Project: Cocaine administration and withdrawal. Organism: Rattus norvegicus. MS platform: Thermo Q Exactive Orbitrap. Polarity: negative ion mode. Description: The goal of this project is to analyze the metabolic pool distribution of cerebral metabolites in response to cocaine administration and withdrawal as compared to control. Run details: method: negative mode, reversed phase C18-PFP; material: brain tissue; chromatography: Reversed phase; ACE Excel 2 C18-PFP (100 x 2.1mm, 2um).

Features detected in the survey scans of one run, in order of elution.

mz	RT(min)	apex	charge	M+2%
259.1	1.67	1.5e4	1	-
635.1	1.67	1.1e4	1	20
161.1	1.67	7.9e3	-	-
350.2	1.67	6.4e3	1	-
395.1	1.68	4.6e4	-	-
371.2	1.68	3.0e4	1	10
489.1	1.68	8.6e3	1	-
207.1	1.68	7.0e3	-	-
263.1	1.68	6.5e3	-	-
314.1	1.69	3.2e4	1	-
328.1	1.69	1.5e4	1	-
229.2	1.69	1.5e4	-	-
642.9	1.69	1.2e4	-	-
244.2	1.69	1.1e4	-	-
194.1	1.70	4.3e4	1	-
476.9	1.70	3.6e4	1	9
749.7	1.70	2.7e4	-	-
257.2	1.70	1.8e4	-	-
331.1	1.70	1.6e4	1	-
553.0	1.70	9.1e3	-	-
554.0	1.70	6.2e3	-	-
281.2	1.71	1.6e4	-	-
274.1	1.71	1.2e4	1	-
495.9	1.71	1.1e4	-	-
496.9	1.71	7.0e3	1	-
125.0	1.71	6.9e3	-	-
876.3	1.71	6.7e3	1	-
854.2	1.71	4.2e4	1	22
499.2	1.71	1.9e4	1	-
715.3	1.71	1.7e4	-	-
447.3	1.71	7.8e3	1	-
336.2	1.71	6.0e3	-	-
400.2	1.72	4.1e4	1	-
410.2	1.72	2.6e4	1	-
288.1	1.72	2.5e4	1	-
217.1	1.72	6.5e3	-	-
469.2	1.73	9.7e3	-	-
383.2	1.74	2.6e4	1	14
396.1	1.74	1.4e4	1	-
256.2	1.74	1.3e4	-	-
535.0	1.74	4.6e4	1	15
208.1	1.74	1.8e4	1	-
547.0	1.74	1.7e4	1	-
684.0	1.74	1.6e4	1	-
692.1	1.74	1.3e4	1	-
557.2	1.74	1.0e4	-	-
160.0	1.74	9.3e3	-	-
630.0	1.74	8.2e3	1	-
258.1	1.75	2.8e4	-	-
370.2	1.75	2.4e4	-	-
365.0	1.75	1.1e4	-	-
557.1	1.75	1.0e4	-	-
825.0	1.75	6.1e3	1	-
313.1	1.76	3.3e4	-	-
560.1	1.76	2.1e4	1	21
257.2	1.76	1.2e4	-	-
352.1	1.76	1.0e4	-	-
582.1	1.76	7.7e3	1	-
220.1	1.76	6.5e3	-	-
206.1	1.77	1.1e4	-	-
718.7	1.77	1.1e4	1	-
436.2	1.77	7.0e3	-	-
202.1	1.78	4.5e4	1	-
390.1	1.78	1.6e4	1	18
493.0	1.78	1.5e4	1	-
200.2	1.78	1.4e4	-	-
661.9	1.78	1.4e4	-	-
976.9	1.78	1.2e4	-	-
661.2	1.78	8.3e3	-	-
311.1	1.78	6.0e3	-	-
207.1	1.78	4.8e4	-	-
900.1	1.78	3.4e4	1	-
607.3	1.78	2.9e4	1	-
130.1	1.78	2.0e4	-	-
609.3	1.78	1.7e4	1	-
190.1	1.78	1.1e4	-	-
458.2	1.78	8.9e3	-	-
899.3	1.78	8.6e3	-	-
522.2	1.78	6.7e3	1	-
623.2	1.78	6.4e3	-	-
593.3	1.78	6.4e3	1	-
922.3	1.79	7.3e3	1	-
281.2	1.80	2.7e4	-	-
971.2	1.81	6.1e3	-	-
243.1	1.81	4.1e4	1	-
153.1	1.81	2.0e4	-	-
187.2	1.81	1.0e4	-	-
265.1	1.81	9.8e3	-	-
489.1	1.81	9.8e3	1	-
483.9	1.81	9.0e3	-	-
364.2	1.83	3.7e4	1	-
341.2	1.83	1.4e4	-	-
598.0	1.83	6.9e3	-	-
342.1	1.84	7.0e3	-	-
423.2	1.84	6.4e3	-	-
270.1	1.84	1.1e4	-	-
304.1	1.84	8.0e3	-	-
617.4	1.84	7.1e3	1	-
374.1	1.85	1.4e4	-	-
705.1	1.85	1.3e4	1	29
272.0	1.86	5.1e4	1	-
175.2	1.86	7.4e3	-	-
704.3	1.86	6.8e3	-	-
192.1	1.86	6.3e3	-	-
530.3	1.87	9.8e3	-	-
194.1	1.87	6.6e3	-	-
356.0	1.88	3.0e4	1	-
488.1	1.88	1.7e4	-	-
241.1	1.88	1.2e4	-	-
711.1	1.88	7.9e3	1	-
285.1	1.88	7.8e3	-	-
125.0	1.88	7.1e3	-	-
284.3	1.88	7.1e3	-	-
526.3	1.88	3.3e4	1	15
332.2	1.88	2.2e4	-	-
414.2	1.88	1.2e4	1	-
337.1	1.88	1.1e4	1	-
283.2	1.88	9.3e3	-	-
686.4	1.88	9.2e3	-	-
333.2	1.88	8.7e3	-	-
529.2	1.88	8.1e3	-	-
520.2	1.88	7.3e3	-	-
349.2	1.88	6.6e3	-	-
688.3	1.88	6.2e3	1	-
358.2	1.89	4.1e4	1	16
215.1	1.89	3.8e4	-	-
345.2	1.89	3.3e4	1	-
274.1	1.89	3.3e4	-	-
715.3	1.89	3.2e4	1	13
218.1	1.89	3.1e4	-	-
540.4	1.89	2.1e4	-	-
253.2	1.89	2.0e4	1	-
331.2	1.89	1.9e4	-	-
231.1	1.89	1.6e4	-	-
344.4	1.89	1.6e4	-	-
596.3	1.89	1.3e4	1	-
385.3	1.89	1.2e4	-	-
367.3	1.89	1.2e4	-	-
714.3	1.89	1.0e4	-	-
551.2	1.89	9.5e3	1	-
154.1	1.89	9.1e3	-	-
736.3	1.89	8.4e3	-	-
387.3	1.89	7.6e3	-	-
309.2	1.89	7.4e3	-	-
560.3	1.89	7.0e3	-	-
401.2	1.89	6.8e3	-	-
388.2	1.89	6.6e3	-	-
580.3	1.89	6.4e3	-	-
334.2	1.89	6.4e3	-	-
521.3	1.89	6.2e3	-	-
187.1	1.90	2.4e4	-	-
249.1	1.90	2.2e4	1	-
541.3	1.90	1.3e4	1	-
315.2	1.90	1.3e4	-	-
491.0	1.90	7.2e3	-	-
316.2	1.90	6.2e3	-	-
735.4	1.90	6.1e3	-	-
272.0	1.91	2.6e4	-	-
240.1	1.91	2.0e4	-	-
746.0	1.91	1.7e4	1	-
379.3	1.91	1.3e4	-	-
234.2	1.91	1.2e4	-	-
623.0	1.91	6.8e3	-	-
506.2	1.91	6.4e3	1	-
409.2	1.91	6.3e3	-	-
861.1	1.91	6.2e3	-	-
549.1	1.91	4.8e4	1	-
308.2	1.91	2.8e4	-	-
858.4	1.91	1.5e4	1	29
298.2	1.91	1.2e4	-	-
412.9	1.91	1.2e4	-	-
361.2	1.91	1.1e4	-	-
940.2	1.91	1.1e4	1	-
295.2	1.91	7.6e3	-	-
524.3	1.91	6.9e3	-	-
259.1	1.91	6.8e3	-	-
369.2	1.92	4.3e4	1	9
572.2	1.92	1.8e4	1	-
301.1	1.92	1.5e4	-	-
516.3	1.92	1.4e4	1	-
683.1	1.92	1.3e4	1	28
147.0	1.92	1.0e4	-	-
300.2	1.92	1.0e4	-	-
314.2	1.92	9.3e3	-	-
636.2	1.92	8.8e3	-	-
351.1	1.92	8.6e3	-	-
669.1	1.92	8.2e3	1	-
375.2	1.92	6.4e3	-	-
463.3	1.92	6.3e3	-	-
293.2	1.93	2.7e4	-	-
322.1	1.93	2.0e4	1	-
438.3	1.93	1.3e4	-	-
675.3	1.94	8.5e3	-	-
434.1	1.95	3.9e4	1	8
387.1	1.95	2.3e4	-	-
632.0	1.95	7.7e3	1	-
468.2	1.95	6.8e3	-	-
445.1	1.96	5.0e4	1	-
467.2	1.96	1.3e4	-	-
609.3	1.96	1.0e4	-	-
